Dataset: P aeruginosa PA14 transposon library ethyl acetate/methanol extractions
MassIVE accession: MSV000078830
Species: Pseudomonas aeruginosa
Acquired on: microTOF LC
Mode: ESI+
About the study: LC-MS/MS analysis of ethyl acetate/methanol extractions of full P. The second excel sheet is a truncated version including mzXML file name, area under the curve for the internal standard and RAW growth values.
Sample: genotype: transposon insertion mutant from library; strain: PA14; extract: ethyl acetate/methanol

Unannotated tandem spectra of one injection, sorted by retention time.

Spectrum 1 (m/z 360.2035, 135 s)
High: 229.1545
Mid: 70.0683, 181.1073, 183.1459, 230.1592
Low: 86.0965, 120.0799, 189.1023, 201.1078, 206.1319, 217.1376, 230.0824, 241.1051, 247.1187, 257.1190, 279.1369, 283.1339, 295.1094

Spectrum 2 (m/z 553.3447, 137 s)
High: 244.1317
Mid: 147.0776, 183.1496, 211.1443, 245.1317
Low: 227.1045, 310.2136

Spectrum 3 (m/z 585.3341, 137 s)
High: 183.1489, 198.1256, 211.1431, 226.1178, 339.2033, 357.1786, 468.2471, 472.2411
Mid: 70.0679, 84.0472, 169.1314, 195.0755, 229.1281, 258.1081, 355.1608, 375.2045, 473.2480, 585.3268

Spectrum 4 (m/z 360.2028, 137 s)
High: 229.1559
Mid: 70.0690, 104.0549, 183.1493, 213.1161, 230.1592, 247.1128
Low: 120.0837, 151.1279, 181.0929, 189.1372, 201.1200, 211.1400, 217.1288, 226.7465, 228.0811, 255.1258, 263.1435

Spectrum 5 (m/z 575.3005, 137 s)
High: 217.1331, 245.1272, 331.1597, 428.2117
Mid: 120.0813, 198.1267, 226.1182, 234.1078, 244.1267, 429.2167, 575.3083
Low: 98.0615, 216.0941, 218.1280, 246.1345, 314.1382, 332.1628, 443.2343

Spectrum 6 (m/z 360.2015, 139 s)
High: 229.1555
Mid: 70.0674, 181.0942, 230.1576
Low: 104.0547, 201.1070, 217.1352, 263.1470

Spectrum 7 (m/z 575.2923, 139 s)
High: 217.1318, 245.1298, 331.1626, 428.2129
Mid: 120.0838, 198.1269, 218.1348, 226.1195, 230.1249, 234.1073, 314.1357, 323.1697, 332.1670, 429.2170, 575.2849
Low: 201.1450, 342.1837, 470.2413

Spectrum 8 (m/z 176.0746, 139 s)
High: 159.0683, 174.0917
Mid: 130.0669, 158.0611, 160.0700, 176.0708
Low: 89.0390, 115.0556, 120.0454, 131.0767

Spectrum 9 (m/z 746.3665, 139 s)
High: 244.1650, 746.3559
Mid: 167.0812, 217.1347, 245.1649, 259.0766, 292.1279, 488.2825, 682.3550, 683.3541, 684.3484
Low: 129.1049, 218.1383, 328.1421, 356.1330, 360.1935, 475.2092, 489.2760

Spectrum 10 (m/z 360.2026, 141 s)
High: 229.1560
Mid: 70.0680, 104.0544, 230.1591
Low: 181.0953, 183.1498, 201.1085

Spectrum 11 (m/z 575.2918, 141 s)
High: 120.0852, 217.1333, 245.1271, 331.1636, 428.2141
Mid: 86.0988, 115.0890, 195.1114, 216.1021, 226.1207, 229.1574, 234.1046, 244.1281, 246.1373, 332.1670, 429.2163, 558.2663, 575.2903

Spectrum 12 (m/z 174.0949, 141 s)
High: 158.0639, 159.0698
Mid: 129.0704, 130.0627, 146.1238, 160.0697
Low: 91.0592, 109.9920, 128.0514, 161.0553, 162.0453, 172.0786

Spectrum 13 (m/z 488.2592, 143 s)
High: 120.0837, 217.1343, 233.1293, 244.1296, 245.1277, 341.1832
Mid: 70.0718, 116.0714, 147.0787, 195.1109, 211.1417, 215.1447, 218.1389, 246.1236, 261.1320, 262.1195, 263.1462, 342.1863

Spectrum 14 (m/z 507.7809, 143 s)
High: 217.1193, 314.1713
Mid: 70.0644, 205.1080, 209.0890, 214.1215, 218.1248, 227.1137, 237.1145, 266.1305, 328.1790, 337.1931, 345.1674, 346.1523, 363.1797, 364.1874, 391.1722, 474.2088

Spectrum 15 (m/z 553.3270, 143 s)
High: 229.1561, 230.1156, 244.1295
Mid: 86.1003, 147.0766, 167.0845, 183.1486, 211.1429, 212.1082, 213.0945, 309.1527, 325.1878, 329.1833, 440.2432
Low: 195.0783, 220.1440, 261.1158, 357.2240

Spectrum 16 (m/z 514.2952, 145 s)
High: 229.1553
Mid: 159.0752, 187.0730, 230.1597

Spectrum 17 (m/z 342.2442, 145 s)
High: 229.1561
Mid: 70.0677, 86.0988, 183.1527, 230.1596
Low: 96.0397, 146.0622, 213.0918, 222.1344, 231.1568, 276.1415

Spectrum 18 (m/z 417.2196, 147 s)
High: 127.0889, 155.0830
Mid: 70.0672, 156.0840, 217.1352, 274.1541
Low: 114.0598, 116.0730, 120.0844, 167.1561, 229.1465, 245.1260, 263.1391, 302.1522, 303.1617, 333.9900, 338.6541, 363.1271

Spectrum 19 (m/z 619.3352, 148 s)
High: 244.1672, 391.2325
Mid: 104.0528, 120.0851, 147.1087, 201.1075, 229.1003, 328.1718, 358.1501, 376.1696, 488.2843, 619.3397
Low: 121.0876, 226.1537, 257.1187, 359.1585, 373.2293, 439.2874

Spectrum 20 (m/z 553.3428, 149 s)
High: 212.1041, 229.1554
Mid: 183.1501, 211.1434, 230.1604, 267.1365, 309.1468, 325.1877, 326.1799, 343.1983, 440.2484
Low: 167.0814, 184.1101, 195.0776, 239.1396, 244.1302, 307.1795, 308.1620

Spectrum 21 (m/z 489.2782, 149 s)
High: 136.0761, 183.1499, 211.1451, 233.1282, 261.1259, 279.1332
Mid: 70.0670, 116.0740, 234.1301, 263.1366, 374.2066, 376.1836
Low: 137.0805, 212.1428, 245.1283, 262.1215, 280.1375, 489.2713

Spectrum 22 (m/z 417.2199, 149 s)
High: 127.0899, 155.0825
Mid: 70.0667, 120.0797, 156.0841, 217.1366, 218.1341, 226.1614, 229.1558, 244.1708, 245.1277, 274.1551, 289.0108, 302.1503, 303.1011
Low: 116.0725, 263.1372, 400.1996

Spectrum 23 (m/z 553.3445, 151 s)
High: 212.1047, 229.1567
Mid: 167.0818, 183.1498, 195.0776, 211.1450, 230.1581, 309.1493, 325.1895, 326.1772, 343.1974, 440.2505
Low: 86.0995, 184.1091, 267.1361, 307.1782, 308.1648, 441.2546

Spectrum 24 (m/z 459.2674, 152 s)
High: 263.1413, 360.1915
Mid: 169.1354, 197.1298, 264.1409, 361.1911
Low: 70.0679, 126.0546, 166.0973, 170.1377, 195.1136, 229.1575, 348.1757

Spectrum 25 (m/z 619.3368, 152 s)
High: 244.1637
Mid: 70.0691, 104.0509, 147.1114, 201.1036, 217.1357, 358.1587, 360.1877, 376.1723, 378.1678, 391.2302, 488.2804
Low: 229.0941, 229.1563, 328.1725, 346.1437, 348.1836, 356.1287

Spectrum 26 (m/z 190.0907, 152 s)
High: 172.0769
Mid: 105.0346, 145.0530, 162.0545, 173.0821
Low: 89.0392, 116.0497, 117.0677, 143.0735, 144.0514, 146.0546, 159.0751, 175.0617, 177.0450

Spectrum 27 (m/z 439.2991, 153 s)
High: 229.1562, 326.2099
Mid: 86.0975, 98.0620, 183.1505, 211.1453, 327.2121
Low: 70.0677, 116.0738, 126.0565, 184.1543, 195.1141, 212.1465, 230.1575

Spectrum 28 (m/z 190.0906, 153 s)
High: 172.0767
Mid: 89.0392, 105.0342, 145.0491, 159.0647, 162.0545, 173.0824, 175.0628, 190.0875
Low: 95.0511, 114.9534, 116.0493, 134.0637, 144.0550, 146.0585, 163.0576, 174.0870, 188.1066

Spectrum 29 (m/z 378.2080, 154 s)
High: 212.1020, 229.1549
Mid: 70.0676, 86.0985, 130.0572, 157.0617, 167.0808, 175.0789, 183.1473, 184.1059, 195.0767, 203.0715, 211.1444, 239.1473, 263.1346, 264.1290, 300.1137, 309.1522

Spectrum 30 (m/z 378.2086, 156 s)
High: 70.0665, 86.0979, 167.0836, 175.0786, 203.0681, 212.1037, 229.1534
Mid: 88.0376, 125.0766, 157.0618, 183.1517, 184.1072, 195.0758, 239.1411, 263.1344, 280.1618, 308.1580, 309.1498
